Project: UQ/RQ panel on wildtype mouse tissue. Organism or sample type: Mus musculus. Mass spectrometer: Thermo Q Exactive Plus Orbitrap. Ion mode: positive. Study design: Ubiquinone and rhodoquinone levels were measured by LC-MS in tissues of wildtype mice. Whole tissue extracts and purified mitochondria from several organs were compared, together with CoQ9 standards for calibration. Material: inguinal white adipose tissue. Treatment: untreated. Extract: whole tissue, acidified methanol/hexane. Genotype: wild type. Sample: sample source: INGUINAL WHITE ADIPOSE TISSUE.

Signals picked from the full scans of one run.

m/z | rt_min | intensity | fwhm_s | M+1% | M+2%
686.5 | 9.60 | 1.5e4 | 6 | - | -
659.5 | 9.60 | 1.5e4 | 2 | - | -
975.7 | 9.60 | 1.1e4 | 9 | - | -
696.7 | 9.61 | 2.0e4 | 1 | - | -
754.5 | 9.61 | 8.8e3 | 7 | - | -
730.6 | 9.61 | 1.4e4 | 6 | - | -
943.7 | 9.62 | 2.8e4 | 1 | - | -
638.6 | 9.62 | 1.5e4 | 3 | - | -
656.5 | 9.62 | 1.2e4 | 2 | - | -
698.8 | 9.62 | 8.7e3 | 3 | - | -
612.6 | 9.63 | 4.6e4 | 0 | - | -
657.5 | 9.63 | 1.8e4 | 1 | - | -
662.7 | 9.63 | 1.0e4 | 3 | 47 | -
857.7 | 9.63 | 3.1e4 | 2 | - | -
943.7 | 9.63 | 2.8e4 | 1 | - | -
843.7 | 9.63 | 2.1e4 | 2 | - | -
696.7 | 9.63 | 1.9e4 | 3 | - | -
771.6 | 9.63 | 1.7e4 | 3 | - | -
817.6 | 9.63 | 1.5e4 | 2 | - | -
852.7 | 9.63 | 1.2e4 | 3 | - | -
699.5 | 9.63 | 8.7e3 | 2 | - | -
620.4 | 9.63 | 4.3e4 | 1 | - | -
672.5 | 9.63 | 1.7e4 | 8 | - | -
763.6 | 9.63 | 1.1e4 | 2 | 71 | -
612.6 | 9.63 | 4.5e4 | 1 | 50 | -
628.5 | 9.63 | 2.7e4 | 2 | - | -
668.6 | 9.63 | 2.5e4 | 3 | - | -
610.6 | 9.63 | 2.0e4 | 1 | - | -
646.7 | 9.63 | 1.1e4 | 1 | - | -
703.5 | 9.63 | 9.8e3 | 2 | - | -
641.4 | 9.64 | 2.0e4 | 2 | - | -
878.7 | 9.64 | 1.5e4 | 4 | - | -
697.7 | 9.64 | 1.3e4 | 2 | - | -
854.7 | 9.64 | 9.8e3 | 2 | - | -
684.4 | 9.64 | 9.6e3 | 13 | - | -
743.5 | 9.64 | 1.5e4 | 2 | - | -
620.4 | 9.64 | 3.9e4 | 1 | - | -
766.5 | 9.65 | 2.2e4 | 10 | - | -
659.5 | 9.65 | 1.6e4 | 1 | - | -
711.5 | 9.65 | 9.8e3 | 2 | - | -
697.6 | 9.65 | 9.1e3 | 1 | - | -
606.4 | 9.65 | 8.9e3 | 2 | - | -
880.8 | 9.65 | 1.4e4 | 5 | - | -
852.7 | 9.65 | 1.2e4 | 3 | - | -
611.6 | 9.65 | 1.1e4 | 2 | - | -
960.7 | 9.65 | 9.4e3 | 3 | - | -
981.7 | 9.65 | 9.0e3 | 1 | - | -
613.6 | 9.65 | 2.3e4 | 2 | - | -
629.5 | 9.65 | 2.3e4 | 3 | - | -
657.5 | 9.65 | 2.2e4 | 1 | - | -
771.6 | 9.65 | 1.7e4 | 1 | - | -
743.5 | 9.65 | 1.5e4 | 1 | - | -
770.6 | 9.65 | 1.4e4 | 9 | - | -
646.8 | 9.65 | 1.3e4 | 3 | - | -
899.7 | 9.66 | 3.7e4 | 31 | - | -
757.6 | 9.66 | 2.3e4 | 6 | - | -
843.7 | 9.66 | 2.2e4 | 2 | - | -
779.6 | 9.66 | 1.4e4 | 5 | - | -
817.6 | 9.66 | 1.3e4 | 1 | - | -
703.5 | 9.66 | 1.2e4 | 1 | - | -
714.7 | 9.66 | 1.0e4 | 2 | - | -
699.5 | 9.66 | 9.9e3 | 3 | - | -
857.7 | 9.66 | 3.9e4 | 1 | - | -
829.6 | 9.66 | 2.1e4 | 7 | - | -
628.5 | 9.66 | 2.1e4 | 1 | - | -
689.5 | 9.66 | 1.2e4 | 5 | - | -
699.5 | 9.66 | 1.3e4 | 3 | - | -
873.7 | 9.67 | 1.1e4 | 2 | - | -
659.5 | 9.67 | 1.6e4 | 3 | - | -
900.8 | 9.67 | 1.5e4 | 3 | - | -
878.7 | 9.67 | 1.5e4 | 2 | - | -
879.7 | 9.67 | 2.0e4 | 3 | - | -
657.5 | 9.67 | 1.9e4 | 1 | - | -
628.6 | 9.67 | 1.1e4 | 3 | - | -
902.7 | 9.67 | 1.7e4 | 7 | - | -
743.5 | 9.67 | 1.5e4 | 2 | - | -
771.6 | 9.67 | 1.5e4 | 1 | - | -
620.4 | 9.68 | 3.9e4 | 2 | - | -
641.3 | 9.68 | 2.4e4 | 1 | - | -
655.5 | 9.68 | 2.3e4 | 6 | - | -
601.5 | 9.68 | 2.2e4 | 5 | - | -
696.6 | 9.68 | 2.1e4 | 2 | 60 | -
815.6 | 9.68 | 1.8e4 | 2 | - | -
661.5 | 9.68 | 1.4e4 | 1 | - | -
848.7 | 9.68 | 1.4e4 | 1 | - | -
633.4 | 9.68 | 1.2e4 | 2 | - | -
703.5 | 9.68 | 1.1e4 | 2 | - | -
958.7 | 9.68 | 9.7e3 | 5 | - | -
973.7 | 9.68 | 8.8e3 | 2 | - | -
857.7 | 9.68 | 4.2e4 | 1 | - | -
625.4 | 9.68 | 2.7e4 | 2 | 30 | -
843.7 | 9.68 | 2.2e4 | 2 | - | -
814.6 | 9.68 | 2.1e4 | 24 | - | -
643.4 | 9.68 | 1.6e4 | 2 | - | -
638.6 | 9.68 | 1.3e4 | 2 | - | -
701.5 | 9.68 | 1.3e4 | 5 | - | -
616.6 | 9.68 | 3.1e4 | 98 | - | -
651.5 | 9.68 | 1.4e4 | 1 | - | -
610.6 | 9.68 | 2.7e4 | 2 | 41 | -
697.6 | 9.68 | 9.9e3 | 2 | - | -
668.6 | 9.69 | 2.6e4 | 3 | - | -
628.5 | 9.69 | 2.0e4 | 2 | - | -
788.9 | 9.69 | 1.5e4 | 72 | - | -
612.6 | 9.69 | 4.7e4 | 1 | - | -
601.5 | 9.69 | 2.4e4 | 1 | 37 | -
629.5 | 9.69 | 2.3e4 | 1 | - | -
878.7 | 9.69 | 1.6e4 | 1 | - | -
900.8 | 9.69 | 1.6e4 | 4 | - | -
781.6 | 9.69 | 1.4e4 | 6 | - | -
904.8 | 9.69 | 1.3e4 | 1 | - | -
862.8 | 9.69 | 1.2e4 | 3 | - | -
674.4 | 9.69 | 8.9e3 | 3 | - | -
685.4 | 9.69 | 4.4e4 | 1 | - | -
620.4 | 9.69 | 3.9e4 | 1 | - | -
660.5 | 9.69 | 1.3e4 | 1 | - | -
611.6 | 9.69 | 1.2e4 | 1 | - | -
614.6 | 9.69 | 3.4e4 | 1 | - | -
843.7 | 9.69 | 1.7e4 | 1 | - | -
874.8 | 9.69 | 1.7e4 | 5 | - | -
773.6 | 9.69 | 1.6e4 | 1 | - | -
796.5 | 9.69 | 1.2e4 | 1 | - | -
852.7 | 9.69 | 9.8e3 | 2 | - | -
730.6 | 9.70 | 1.3e4 | 2 | - | -
678.5 | 9.70 | 4.2e4 | 2 | - | -
616.6 | 9.70 | 1.8e4 | 1 | - | -
641.4 | 9.70 | 1.6e4 | 3 | - | -
660.5 | 9.70 | 1.0e4 | 2 | - | -
652.4 | 9.70 | 3.6e4 | 1 | 50 | -
608.4 | 9.70 | 1.7e4 | 1 | - | -
771.6 | 9.70 | 1.3e4 | 3 | - | -
675.6 | 9.70 | 8.8e3 | 1 | - | -
601.5 | 9.70 | 4.4e4 | 1 | 40 | -
612.6 | 9.70 | 3.4e4 | 1 | 44 | -
650.4 | 9.70 | 3.3e4 | 1 | - | -
888.8 | 9.70 | 2.7e4 | 6 | - | -
676.4 | 9.70 | 2.2e4 | 2 | - | -
604.5 | 9.70 | 2.2e4 | 2 | 49 | -
900.8 | 9.70 | 1.7e4 | 2 | - | -
631.7 | 9.70 | 1.6e4 | 1 | - | -
844.7 | 9.70 | 1.5e4 | 5 | - | -
817.6 | 9.70 | 1.4e4 | 5 | - | -
633.7 | 9.70 | 1.4e4 | 1 | - | -
622.4 | 9.70 | 1.2e4 | 1 | - | -
621.5 | 9.71 | 1.6e4 | 1 | - | -
624.4 | 9.71 | 1.6e4 | 1 | - | -
903.7 | 9.71 | 1.5e4 | 1 | - | -
877.7 | 9.71 | 1.4e4 | 3 | - | -
890.8 | 9.71 | 1.3e4 | 1 | - | -
627.9 | 9.71 | 1.1e4 | 1 | - | -
600.5 | 9.71 | 1.0e4 | 2 | - | -
673.7 | 9.71 | 1.0e4 | 3 | - | -
606.8 | 9.71 | 3.2e4 | 1 | - | -
652.6 | 9.71 | 2.6e4 | 1 | - | -
651.4 | 9.71 | 2.6e4 | 2 | - | -
820.6 | 9.71 | 1.7e4 | 2 | - | -
784.6 | 9.71 | 1.6e4 | 8 | - | -
605.6 | 9.71 | 1.5e4 | 2 | - | -
795.6 | 9.71 | 1.5e4 | 3 | - | -
654.7 | 9.71 | 1.3e4 | 2 | - | -
805.6 | 9.71 | 1.3e4 | 4 | - | -
629.0 | 9.71 | 1.1e4 | 1 | - | -
611.7 | 9.71 | 1.1e4 | 1 | - | -
639.6 | 9.71 | 9.4e3 | 2 | - | -
645.5 | 9.71 | 8.9e3 | 2 | - | -
603.6 | 9.71 | 4.4e4 | 1 | - | -
601.5 | 9.71 | 2.9e4 | 1 | 60 | -
612.7 | 9.71 | 2.7e4 | 1 | - | -
631.8 | 9.71 | 2.4e4 | 1 | - | -
614.6 | 9.71 | 2.3e4 | 2 | 59 | -
625.4 | 9.71 | 2.2e4 | 2 | - | -
821.6 | 9.71 | 2.2e4 | 16 | - | -
659.7 | 9.71 | 2.1e4 | 1 | - | -
607.8 | 9.71 | 2.1e4 | 1 | - | -
873.7 | 9.71 | 1.8e4 | 2 | - | -
613.7 | 9.71 | 1.8e4 | 1 | - | -
776.6 | 9.71 | 1.8e4 | 7 | 76 | -
797.6 | 9.71 | 1.8e4 | 3 | - | -
661.7 | 9.71 | 1.7e4 | 2 | - | -
708.6 | 9.71 | 1.7e4 | 2 | - | -
796.6 | 9.71 | 1.7e4 | 3 | - | -
696.7 | 9.71 | 1.5e4 | 3 | - | -
807.6 | 9.71 | 1.5e4 | 3 | - | -
802.6 | 9.71 | 1.4e4 | 3 | - | -
761.6 | 9.71 | 1.4e4 | 2 | - | -
816.6 | 9.71 | 1.4e4 | 5 | - | -
693.7 | 9.71 | 1.4e4 | 2 | - | -
628.0 | 9.71 | 1.4e4 | 1 | - | -
684.7 | 9.71 | 8.7e3 | 2 | - | -
678.5 | 9.71 | 4.0e4 | 1 | 65 | -
648.7 | 9.71 | 3.4e4 | 1 | 55 | -
788.6 | 9.71 | 2.7e4 | 6 | 59 | -
676.7 | 9.71 | 2.7e4 | 2 | 65 | -
647.7 | 9.71 | 2.4e4 | 1 | - | -
675.7 | 9.71 | 2.3e4 | 1 | - | -
689.7 | 9.71 | 2.3e4 | 2 | - | -
635.8 | 9.71 | 2.0e4 | 2 | - | -
662.7 | 9.71 | 1.8e4 | 2 | - | -
651.6 | 9.71 | 1.7e4 | 1 | - | -
815.6 | 9.71 | 1.6e4 | 3 | - | -
692.9 | 9.71 | 1.5e4 | 1 | - | -
